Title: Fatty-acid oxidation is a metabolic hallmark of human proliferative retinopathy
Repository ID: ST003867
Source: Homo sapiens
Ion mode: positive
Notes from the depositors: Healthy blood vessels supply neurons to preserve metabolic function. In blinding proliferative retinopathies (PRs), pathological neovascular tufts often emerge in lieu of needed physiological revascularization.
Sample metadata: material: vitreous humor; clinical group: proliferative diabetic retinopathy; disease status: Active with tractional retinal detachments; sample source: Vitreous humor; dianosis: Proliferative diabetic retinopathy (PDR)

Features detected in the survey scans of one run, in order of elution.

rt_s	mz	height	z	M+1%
253	113.034	2.8e5	-	-
253	444.057	1.9e5	-	-
253	240.159	1.8e5	-	-
253	185.056	1.8e5	-	-
254	210.053	4.4e5	-	-
254	148.039	1.7e5	-	-
254	245.083	6.6e5	-	-
254	211.060	5.6e5	-	-
254	209.061	4.8e5	-	-
254	151.050	4.0e5	-	-
254	271.092	3.0e5	-	-
254	130.061	2.0e5	-	-
254	326.087	1.9e5	-	-
255	308.076	4.7e5	1	22
255	209.051	4.3e5	-	-
255	600.468	2.3e5	1	31
255	112.039	2.2e5	-	-
255	107.049	2.2e5	-	-
255	169.029	2.1e5	-	-
255	98.060	1.9e5	-	-
255	214.094	1.7e5	-	-
255	536.165	1.5e5	-	-
255	158.081	1.9e6	1	9
255	287.107	2.8e5	-	-
255	209.051	2.6e5	-	-
255	151.039	1.9e5	-	-
256	248.076	2.2e5	-	-
256	166.123	6.5e5	-	-
256	169.049	1.6e5	-	-
256	343.113	1.4e5	-	-
257	159.030	3.2e5	-	-
257	139.075	2.4e5	-	-
257	242.066	1.8e5	-	-
257	169.041	1.8e5	-	-
257	298.097	4.8e5	-	-
258	141.054	1.4e5	-	-
258	186.076	8.3e5	-	-
258	155.064	6.3e5	1	19
258	75.055	3.9e5	-	-
258	314.092	2.8e5	-	-
258	332.134	1.6e5	-	-
258	295.118	1.5e5	-	-
259	158.118	1.3e6	-	-
259	191.017	6.5e5	-	-
259	271.206	2.4e5	-	-
259	169.286	2.1e5	-	-
259	244.066	1.9e5	-	-
259	414.300	1.8e5	-	-
259	502.190	1.8e5	-	-
259	121.065	1.7e5	-	-
259	87.044	1.7e5	-	-
259	286.103	2.3e6	-	-
259	184.046	1.4e6	-	-
259	484.160	1.1e6	1	29
259	185.030	5.5e5	-	-
259	144.102	3.8e5	-	-
259	237.042	1.7e5	-	-
259	76.039	1.6e5	-	-
259	126.030	1.6e5	-	-
260	170.032	1.4e6	-	-
260	238.109	2.2e5	-	-
260	195.123	2.1e6	1	10
260	195.113	2.0e6	1	10
260	210.062	1.9e6	1	8
260	500.285	8.4e5	1	26
260	415.211	7.4e5	-	-
260	263.103	7.0e5	-	-
260	232.027	6.3e5	-	-
260	416.191	6.1e5	1	28
260	119.085	2.4e5	-	-
260	135.080	1.9e5	-	-
260	165.022	1.5e5	-	-
261	138.055	2.2e6	1	7
261	204.069	2.9e5	-	-
261	167.020	2.8e5	-	-
261	133.086	2.3e5	-	-
261	218.048	2.0e5	-	-
262	501.187	6.0e5	-	-
262	217.107	5.8e5	-	-
262	159.030	3.3e5	-	-
262	120.995	1.7e5	-	-
262	147.011	1.6e5	-	-
262	328.141	1.4e5	-	-
262	232.064	6.3e5	1	10
262	250.074	4.8e5	-	-
262	419.975	2.3e5	-	-
262	224.988	2.0e5	-	-
262	408.062	1.9e5	-	-
263	212.999	2.7e5	-	-
263	328.103	2.3e5	-	-
263	83.060	2.1e6	-	-
263	141.110	2.9e5	-	-
263	162.112	2.2e5	-	-
263	214.084	2.1e5	-	-
263	223.027	1.8e5	-	-
263	174.076	1.4e5	-	-
264	246.097	3.3e5	-	-
264	168.066	3.3e5	-	-
264	205.016	3.0e5	-	-
264	154.063	1.6e5	-	-
